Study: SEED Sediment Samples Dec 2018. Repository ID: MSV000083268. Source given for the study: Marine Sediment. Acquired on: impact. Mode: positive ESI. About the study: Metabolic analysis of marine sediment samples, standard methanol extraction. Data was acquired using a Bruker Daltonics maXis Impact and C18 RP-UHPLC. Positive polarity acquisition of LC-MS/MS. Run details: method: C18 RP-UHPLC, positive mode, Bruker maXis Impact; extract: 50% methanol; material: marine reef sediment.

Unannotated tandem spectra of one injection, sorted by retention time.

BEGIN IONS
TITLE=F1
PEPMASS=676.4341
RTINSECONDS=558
676.4321 100
674.7549 35
673.4293 1
656.7425 2
656.4135 4
656.0862 3
642.9241 2
404.9156 1
336.9257 5
307.2589 3
263.2406 1
227.1978 2
226.9502 2
200.9503 22
END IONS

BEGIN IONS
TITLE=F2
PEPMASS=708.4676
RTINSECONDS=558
708.4656 100
705.4415 16
705.1072 8
704.7753 16
690.4293 10
690.0964 26
689.7640 33
689.4272 30
660.4097 5
660.0803 5
227.1997 18
226.9531 5
200.9500 10
199.1679 11
END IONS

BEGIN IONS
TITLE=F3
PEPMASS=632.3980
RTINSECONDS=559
632.3981 100
630.7157 1
612.3788 1
612.0441 1
227.1960 2
END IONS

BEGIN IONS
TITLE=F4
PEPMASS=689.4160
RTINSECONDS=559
689.4182 100
687.4542 36
686.9476 78
686.4448 92
685.4741 9
655.9197 6
655.4241 19
654.9130 36
654.4142 52
632.3981 5
226.9460 19
216.9196 13
200.9447 5
90.9737 5
END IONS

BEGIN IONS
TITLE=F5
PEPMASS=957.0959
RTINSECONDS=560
957.0969 100
954.6738 15
953.6700 20
891.5540 1
891.0555 3
890.5518 3
885.0568 1
632.4065 1
378.9083 2
352.9005 2
307.2573 3
226.9464 5
200.9452 1
158.9605 4
END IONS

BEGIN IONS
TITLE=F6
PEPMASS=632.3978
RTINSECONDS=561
632.3972 100
630.7178 1
612.3754 1
612.0430 1
227.1957 2
226.9459 1
END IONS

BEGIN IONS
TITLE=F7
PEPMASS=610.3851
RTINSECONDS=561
610.3851 100
227.1956 2
200.9479 1
END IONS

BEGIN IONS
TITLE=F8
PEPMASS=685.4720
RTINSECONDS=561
685.4725 100
661.3995 1
660.7370 1
660.4055 2
660.0705 2
355.0648 1
226.9453 1
216.9197 1
158.9595 1
END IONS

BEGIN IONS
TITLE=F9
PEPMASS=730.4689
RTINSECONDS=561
730.4683 100
728.9515 2
727.4542 3
704.4238 3
698.9340 3
698.4333 3
664.4303 3
610.8840 7
610.3824 8
320.8555 4
252.8698 3
226.9463 4
200.9440 3
158.9600 3
END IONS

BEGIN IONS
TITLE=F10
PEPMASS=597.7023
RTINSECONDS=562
597.7011 35
541.3615 3
497.3354 4
228.1990 19
227.1962 100
226.9443 2
200.9465 12
190.9198 3
158.9601 3
END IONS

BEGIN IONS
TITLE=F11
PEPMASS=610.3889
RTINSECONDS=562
610.3886 100
227.1968 2
200.9483 1
END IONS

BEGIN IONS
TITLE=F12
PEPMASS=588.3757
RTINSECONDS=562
588.3756 100
568.0210 1
227.1972 1
END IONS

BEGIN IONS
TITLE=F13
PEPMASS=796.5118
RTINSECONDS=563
796.5115 100
793.4789 1
648.8884 1
648.3920 4
647.8904 8
647.3890 11
589.3823 1
588.8763 1
588.3745 1
320.8594 1
307.2570 1
226.9483 2
200.9504 1
158.9602 1
END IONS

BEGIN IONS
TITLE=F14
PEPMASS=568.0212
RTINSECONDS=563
568.0206 49
566.3635 100
559.3358 2
542.3652 4
541.3626 9
498.3393 4
497.3413 9
453.3129 2
228.1985 6
227.1972 34
226.9465 13
158.9621 9
90.9745 3
END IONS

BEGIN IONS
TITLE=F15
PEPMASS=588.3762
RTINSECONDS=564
588.3759 100
227.1971 2
END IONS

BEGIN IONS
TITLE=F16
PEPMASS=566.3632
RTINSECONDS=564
566.3629 100
227.1974 2
226.9479 1
END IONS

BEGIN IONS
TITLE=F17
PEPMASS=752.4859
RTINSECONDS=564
752.4858 100
604.8658 1
604.3668 5
603.8655 11
603.3638 16
321.2331 1
307.2570 1
226.9467 1
216.9207 1
END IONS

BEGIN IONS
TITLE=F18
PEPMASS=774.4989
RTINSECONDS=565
774.4989 100
771.4988 1
626.8749 1
626.3802 3
625.8775 6
625.3738 11
585.3868 1
567.3671 1
541.3641 1
453.3096 1
307.2594 1
226.9471 4
200.9474 2
158.9612 1
END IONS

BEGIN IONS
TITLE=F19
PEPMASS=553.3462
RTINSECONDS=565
553.3456 17
551.6257 6
551.3531 2
550.6209 11
541.3616 5
497.3378 4
228.2004 19
227.1969 100
226.9453 2
216.9184 3
END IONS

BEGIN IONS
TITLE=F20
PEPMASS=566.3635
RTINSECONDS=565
566.3632 100
227.1974 1
END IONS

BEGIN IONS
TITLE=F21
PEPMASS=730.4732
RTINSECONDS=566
730.4729 100
582.8549 1
582.3539 5
581.8512 13
581.3496 21
566.8708 1
566.3660 1
321.2350 1
307.2606 1
226.9452 1
END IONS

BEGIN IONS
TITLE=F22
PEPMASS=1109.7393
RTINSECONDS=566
1109.7378 100
227.1959 1
226.9495 1
END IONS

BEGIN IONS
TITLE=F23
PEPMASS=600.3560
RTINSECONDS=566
598.4268 17
597.4249 44
568.3649 2
567.8682 6
567.3663 27
566.8645 73
566.3633 100
200.9485 11
END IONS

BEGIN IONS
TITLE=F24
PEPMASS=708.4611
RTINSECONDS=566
708.4601 100
560.8403 1
560.3405 4
559.8391 11
559.3381 18
544.3560 1
321.2358 1
307.2585 1
END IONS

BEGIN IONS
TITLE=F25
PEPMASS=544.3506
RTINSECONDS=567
544.3503 100
END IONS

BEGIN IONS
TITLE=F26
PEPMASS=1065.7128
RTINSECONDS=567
1065.7126 100
END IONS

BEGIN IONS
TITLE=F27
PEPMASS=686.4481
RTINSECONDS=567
686.4473 100
538.8312 1
538.3273 5
537.8277 10
537.3243 19
321.2353 1
307.2574 1
216.9186 1
END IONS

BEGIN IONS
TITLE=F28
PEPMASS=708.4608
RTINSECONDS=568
708.4605 100
585.3895 1
560.3380 2
559.8404 6
559.3390 9
544.8508 1
544.3498 2
541.3625 1
497.3386 1
453.3115 1
409.2904 1
336.9188 1
307.2602 1
200.9482 2
END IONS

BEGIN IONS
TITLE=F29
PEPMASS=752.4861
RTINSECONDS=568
752.4856 100
749.8050 3
749.4660 6
749.1306 4
748.7966 3
687.4515 3
686.9476 6
686.4507 6
559.3370 4
497.3397 3
453.3145 2
409.2859 6
226.9483 5
216.9202 3
END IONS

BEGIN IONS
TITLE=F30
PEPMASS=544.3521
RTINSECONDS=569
544.3510 100
227.1976 1
200.9512 1
184.8858 1
END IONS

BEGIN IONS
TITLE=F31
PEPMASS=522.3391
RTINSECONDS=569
522.3381 100
227.1977 1
END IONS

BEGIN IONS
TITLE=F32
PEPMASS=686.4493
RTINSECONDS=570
686.4485 100
585.3925 1
542.3710 1
541.3664 3
537.8203 1
537.3226 1
522.3374 1
498.3396 1
497.3409 5
454.3159 1
453.3143 3
409.2892 3
226.9494 1
158.9615 1
END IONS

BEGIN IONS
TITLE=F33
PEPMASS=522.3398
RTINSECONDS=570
522.3393 100
252.8764 1
227.1979 1
184.8877 1
158.9628 1
90.9782 1
END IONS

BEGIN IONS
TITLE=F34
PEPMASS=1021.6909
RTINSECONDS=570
1021.6907 100
END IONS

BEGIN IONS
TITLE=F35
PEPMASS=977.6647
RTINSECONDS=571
978.0838 1
977.6653 100
END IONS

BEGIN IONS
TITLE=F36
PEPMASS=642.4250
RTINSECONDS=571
642.4244 100
640.4347 15
621.0503 2
620.7209 2
586.4005 1
585.3905 2
541.3625 4
500.3188 1
497.3395 5
493.8019 2
493.2997 2
453.3189 1
226.9516 1
200.9498 5
END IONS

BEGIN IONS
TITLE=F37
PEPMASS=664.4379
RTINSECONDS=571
664.4372 100
621.0660 1
586.3979 1
585.3907 3
541.3646 4
497.3366 5
454.3206 1
453.3167 5
409.2853 2
226.9491 3
216.9201 1
200.9492 4
158.9614 2
90.9751 1
END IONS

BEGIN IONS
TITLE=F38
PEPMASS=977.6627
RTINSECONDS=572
977.6625 100
END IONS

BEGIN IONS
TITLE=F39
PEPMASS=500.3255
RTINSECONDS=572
500.3244 100
320.8592 1
252.8709 4
227.1982 1
226.9474 12
184.8872 9
158.9614 18
90.9753 8
END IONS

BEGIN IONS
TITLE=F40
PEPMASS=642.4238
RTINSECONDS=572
642.4233 100
640.4349 40
639.9052 1
629.4108 1
621.0579 2
586.4011 1
585.3857 1
542.3696 1
541.3655 3
498.3449 1
497.3398 7
453.3156 4
200.9479 5
END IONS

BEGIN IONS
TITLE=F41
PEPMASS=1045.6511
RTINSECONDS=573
1045.6637 9
1043.7489 8
1042.7308 27
1041.7328 18
1011.1346 3
980.6754 6
979.6730 17
978.6662 57
977.6628 100
934.6421 11
933.6375 17
430.9043 3
362.9209 4
226.9468 9
END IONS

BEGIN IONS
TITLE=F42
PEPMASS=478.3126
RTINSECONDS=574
478.3114 100
475.3213 5
184.8816 5
158.9606 5
90.9752 6
END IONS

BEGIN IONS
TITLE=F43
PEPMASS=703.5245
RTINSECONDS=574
703.5245 100
701.5094 3
700.4970 8
699.4949 1
681.7606 1
661.0735 1
430.9148 1
362.9211 2
362.8455 1
294.9310 1
294.8572 1
226.9478 15
200.9477 1
158.9619 3
END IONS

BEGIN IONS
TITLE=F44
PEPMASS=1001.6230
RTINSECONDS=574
1001.6364 6
999.7124 6
998.7051 23
997.7021 17
936.6480 3
935.6418 17
934.6384 54
933.6355 100
END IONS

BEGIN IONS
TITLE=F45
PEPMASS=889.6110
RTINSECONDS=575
890.0114 1
889.6114 100
END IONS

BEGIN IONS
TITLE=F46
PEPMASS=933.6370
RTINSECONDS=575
933.6364 100
889.6127 1
227.1980 1
END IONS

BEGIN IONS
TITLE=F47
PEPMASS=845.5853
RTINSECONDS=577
845.5851 100
END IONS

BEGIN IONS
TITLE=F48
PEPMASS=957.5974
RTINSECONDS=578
957.6100 30
955.6820 21
954.6779 73
953.6813 58
922.5865 4
891.6188 16
890.6149 49
889.6123 100
847.5979 5
846.5905 10
845.5864 21
623.4563 4
226.9492 11
158.9607 4
END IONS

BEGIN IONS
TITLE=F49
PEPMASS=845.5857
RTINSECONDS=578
846.0755 1
845.9755 2
845.5869 100
END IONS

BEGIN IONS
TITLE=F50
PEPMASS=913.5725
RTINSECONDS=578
913.5807 2
910.6544 6
909.6534 5
848.5950 3
847.5909 12
846.5886 50
845.5847 100
END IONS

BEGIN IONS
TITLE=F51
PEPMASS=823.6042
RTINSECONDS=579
823.6087 7
821.6009 53
523.3529 4
228.2007 15
227.1974 100
END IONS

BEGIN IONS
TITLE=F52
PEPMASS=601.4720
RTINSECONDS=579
601.4721 100
599.3847 4
598.8967 7
598.3746 5
559.2905 10
326.8960 7
322.2390 9
321.2374 33
226.9483 18
200.9488 68
192.9170 6
190.9205 11
158.9597 10
90.9746 14
END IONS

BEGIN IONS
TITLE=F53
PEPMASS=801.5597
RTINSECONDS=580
802.0364 1
801.9395 2
801.5607 100
END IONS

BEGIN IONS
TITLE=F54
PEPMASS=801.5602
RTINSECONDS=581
802.0366 1
801.9391 2
801.5605 100
END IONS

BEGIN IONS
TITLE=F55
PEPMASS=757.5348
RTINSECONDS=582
757.5338 100
END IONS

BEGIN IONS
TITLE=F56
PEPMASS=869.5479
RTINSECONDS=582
869.5555 29
867.6354 3
866.6287 11
865.6219 7
803.5624 12
802.5610 49
801.5591 100
462.8702 2
394.8799 2
362.9239 3
226.9475 10
200.9486 4
158.9601 2
END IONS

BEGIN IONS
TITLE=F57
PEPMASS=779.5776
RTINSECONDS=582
777.5684 16
777.4730 4
776.5060 9
744.4778 5
743.9813 9
743.4797 13
368.8784 4
336.9210 5
228.2015 15
227.1972 100
226.9474 6
216.9204 4
200.9491 14
158.9635 4
END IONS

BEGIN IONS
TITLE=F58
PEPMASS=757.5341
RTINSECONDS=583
757.9975 2
757.9017 2
757.5349 100
END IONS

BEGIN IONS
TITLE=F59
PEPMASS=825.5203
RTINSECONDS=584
825.5304 3
822.6039 2
760.5492 2
759.5401 12
758.5372 46
757.5335 100
226.9497 3
END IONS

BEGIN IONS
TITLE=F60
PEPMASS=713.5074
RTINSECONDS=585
713.5081 100
END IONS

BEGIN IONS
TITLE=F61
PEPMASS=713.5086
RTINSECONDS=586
713.5091 100
513.3341 1
END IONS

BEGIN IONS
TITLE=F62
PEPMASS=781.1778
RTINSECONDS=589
781.1763 100
779.1514 10
778.4739 7
777.8018 6
777.4869 5
378.9067 7
310.9253 8
226.9470 19
218.9151 5
216.9178 13
200.9466 19
174.9527 7
158.9637 9
90.9758 8
END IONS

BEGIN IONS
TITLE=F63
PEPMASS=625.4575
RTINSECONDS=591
625.4570 100
623.0217 3
622.0216 12
539.9985 2
477.9807 1
226.9471 1
END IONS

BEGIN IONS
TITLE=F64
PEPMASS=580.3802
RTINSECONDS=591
580.3801 100
578.6614 4
577.3701 8
577.0260 3
541.3654 3
252.8756 4
242.8472 3
226.9463 4
216.9232 3
200.9496 4
184.8862 8
174.9487 3
158.9590 3
80.9465 3
END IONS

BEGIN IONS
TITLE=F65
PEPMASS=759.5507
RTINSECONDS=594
759.5466 100
757.5338 90
735.7936 6
735.1257 8
733.7842 6
420.8782 12
362.9231 8
352.8940 16
226.9478 70
218.9162 13
216.9195 29
200.9507 8
158.9615 10
90.9758 6
END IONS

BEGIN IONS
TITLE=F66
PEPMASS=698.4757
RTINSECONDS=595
698.4757 100
695.5006 3
695.4371 4
694.9426 4
430.9073 3
362.9235 4
362.8494 2
326.8943 2
294.9374 4
226.9483 41
218.9139 3
200.9486 6
158.9619 11
90.9748 3
END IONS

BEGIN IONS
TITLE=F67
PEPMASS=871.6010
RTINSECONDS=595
871.6005 100
869.5492 9
869.0540 22
868.5520 22
462.8718 7
430.9047 6
394.8850 7
362.9209 13
336.9220 12
326.8927 7
226.9492 59
216.9195 8
200.9496 21
158.9613 14
END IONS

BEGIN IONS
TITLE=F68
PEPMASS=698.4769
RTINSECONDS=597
698.4750 100
695.4558 12
694.9497 7
694.4399 3
494.8245 2
430.9104 4
362.9187 5
362.8524 3
227.9520 3
226.9484 70
218.9164 5
200.9482 12
158.9625 17
90.9755 9
END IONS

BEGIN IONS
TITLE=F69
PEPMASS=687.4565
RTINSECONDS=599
687.4583 100
685.9358 13
685.4282 60
685.3340 7
684.4666 7
655.9360 11
655.4248 11
650.9175 9
226.9483 72
218.9196 6
216.9210 32
200.9524 13
158.9617 22
90.9753 11
END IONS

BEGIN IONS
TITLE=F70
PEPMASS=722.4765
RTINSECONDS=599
722.4768 100
720.9647 4
720.7908 9
720.4575 16
720.1163 16
719.7783 6
719.4482 10
719.0982 3
685.4172 4
226.9479 20
216.9179 10
200.9500 9
174.9503 3
158.9617 7
END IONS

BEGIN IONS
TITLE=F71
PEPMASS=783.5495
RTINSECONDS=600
783.5485 100
781.1749 6
780.8399 2
780.5005 2
762.7939 2
758.1328 3
378.9056 3
310.9236 6
242.9370 3
226.9487 11
216.9180 4
200.9492 5
174.9500 3
158.9615 5
END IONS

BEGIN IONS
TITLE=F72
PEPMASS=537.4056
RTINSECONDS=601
537.4054 100
336.9197 2
311.2898 7
284.2929 4
283.2588 2
282.2738 2
256.2608 10
226.9508 2
218.9198 1
216.9183 2
200.9488 20
158.9600 1
88.0751 1
64.9760 2
END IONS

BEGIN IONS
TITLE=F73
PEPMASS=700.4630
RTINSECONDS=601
700.4620 100
698.7592 15
698.4275 32
698.0958 23
675.0858 3
430.9091 5
362.9207 16
294.9374 5
227.9503 4
226.9481 95
216.9179 7
200.9478 13
158.9618 30
90.9751 5
END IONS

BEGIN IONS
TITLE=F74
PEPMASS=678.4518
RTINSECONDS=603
678.4501 100
676.7607 7
676.4267 13
676.0917 10
675.7567 4
675.4187 10
675.0817 4
404.9098 4
336.9209 19
226.9485 10
216.9194 12
200.9496 75
158.9612 3
90.9758 5
END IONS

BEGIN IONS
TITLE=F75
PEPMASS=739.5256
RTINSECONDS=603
739.5272 97
737.4973 19
736.4722 17
719.4442 14
719.1081 15
698.4288 12
683.7582 14
336.9252 25
226.9485 37
218.9152 17
216.9169 17
200.9491 100
158.9622 27
90.9738 14
END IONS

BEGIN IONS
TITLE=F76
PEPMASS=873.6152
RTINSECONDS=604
873.6181 100
872.0785 1
871.5613 1
871.0660 2
870.5633 3
870.0615 1
404.9072 1
394.8813 1
362.9240 1
336.9229 2
226.9487 7
216.9214 1
200.9494 3
158.9607 2
END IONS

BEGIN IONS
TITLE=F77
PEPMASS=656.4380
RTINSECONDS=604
656.4385 100
654.9307 5
654.7429 12
654.4080 16
654.0692 17
388.8468 4
252.8757 7
226.9489 27
218.9194 10
216.9207 23
200.9501 12
184.8896 4
158.9615 12
90.9760 7
END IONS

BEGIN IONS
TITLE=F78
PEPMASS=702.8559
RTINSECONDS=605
700.9667 17
700.4606 43
699.9583 63
699.4571 42
683.7612 5
683.4246 6
430.9099 7
362.9224 16
294.9337 4
227.9488 4
226.9487 100
200.9492 4
158.9618 21
90.9751 5
END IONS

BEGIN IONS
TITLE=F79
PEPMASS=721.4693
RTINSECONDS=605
721.4685 97
719.7814 29
719.4452 68
719.1074 100
718.7765 60
698.4354 24
698.0917 18
310.9227 23
242.9359 17
226.9485 52
216.9186 24
200.9503 38
174.9516 18
158.9617 17
END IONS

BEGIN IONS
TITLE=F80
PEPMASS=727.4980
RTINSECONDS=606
727.4975 100
705.1093 3
704.7640 5
704.4382 12
704.0984 9
686.4271 3
685.4253 7
388.8532 4
352.8989 4
320.8600 7
226.9484 19
216.9163 9
200.9484 4
158.9628 9
END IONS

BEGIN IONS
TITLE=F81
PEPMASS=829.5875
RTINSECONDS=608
829.5878 100
828.0241 10
827.5350 15
827.0418 15
826.5360 16
422.8716 9
420.8755 18
362.9212 12
352.8904 17
226.9475 67
218.9155 12
216.9180 23
200.9484 8
158.9598 12
END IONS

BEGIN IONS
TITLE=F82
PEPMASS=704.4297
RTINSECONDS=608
704.4325 53
701.4590 7
700.9655 8
611.3502 5
611.0201 4
610.6865 8
430.9061 6
362.9159 10
294.9334 9
227.9505 7
226.9473 100
200.9483 15
158.9612 29
90.9761 6
END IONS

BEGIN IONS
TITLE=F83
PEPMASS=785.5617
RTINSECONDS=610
785.5593 100
783.1619 2
782.4984 1
763.1222 1
762.7957 1
446.8889 1
378.9066 2
310.9226 3
242.9344 1
226.9471 5
216.9194 2
200.9466 2
158.9590 1
90.9749 1
END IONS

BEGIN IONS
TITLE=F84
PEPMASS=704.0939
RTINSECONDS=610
704.0964 26
701.4642 5
700.9503 5
700.4551 5
611.0118 4
610.6755 5
430.9029 3
362.9171 21
294.9321 7
226.9465 100
216.9163 3
200.9477 8
158.9602 30
90.9743 6
END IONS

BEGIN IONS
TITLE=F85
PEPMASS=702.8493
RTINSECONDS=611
700.9551 4
700.4540 8
699.9471 4
699.4498 7
611.0222 4
610.6788 4
430.9058 4
362.9171 14
294.9310 5
226.9463 100
216.9179 4
200.9477 10
158.9603 26
90.9735 5
END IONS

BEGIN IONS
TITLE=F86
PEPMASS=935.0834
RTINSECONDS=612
935.0853 100
932.1221 5
931.6224 5
904.0680 8
903.5652 6
869.5491 3
869.0557 5
868.5379 4
794.9758 4
794.4619 7
430.9075 4
226.9465 18
200.9475 8
158.9598 7
END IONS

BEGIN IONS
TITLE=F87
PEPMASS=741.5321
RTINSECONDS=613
741.5349 100
738.4779 2
719.4448 2
719.1019 1
718.7630 1
404.9098 3
336.9181 10
264.9219 1
226.9482 5
218.9120 2
216.9176 4
200.9473 16
158.9595 2
90.9740 2
END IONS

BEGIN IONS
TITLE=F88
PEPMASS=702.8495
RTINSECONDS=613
700.9581 9
700.4526 22
699.9532 30
699.4498 23
667.4274 3
430.8990 6
362.9170 11
294.9308 5
228.9456 3
226.9463 100
216.9160 3
200.9469 9
158.9602 28
90.9746 4
END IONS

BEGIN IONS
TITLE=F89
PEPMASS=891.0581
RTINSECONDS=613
891.0583 100
860.0387 9
859.5353 12
825.0215 6
824.5211 5
750.9451 9
750.4376 9
430.9037 5
420.8746 5
352.8925 6
226.9471 25
218.9163 4
216.9172 12
158.9605 8
END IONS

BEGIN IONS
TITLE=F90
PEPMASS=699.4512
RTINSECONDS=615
699.4534 21
697.5069 100
695.9407 2
430.9050 4
362.9186 10
362.8453 3
326.8927 2
294.9358 3
226.9468 84
218.9138 3
216.9196 6
200.9471 8
158.9608 26
90.9752 6
END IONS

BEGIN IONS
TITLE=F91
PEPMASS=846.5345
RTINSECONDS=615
846.5331 100
816.5139 5
815.5132 11
810.0065 8
706.4081 8
404.9046 6
378.9088 7
368.8769 12
336.9200 11
310.9254 6
226.9466 27
216.9186 9
200.9477 26
158.9599 13
END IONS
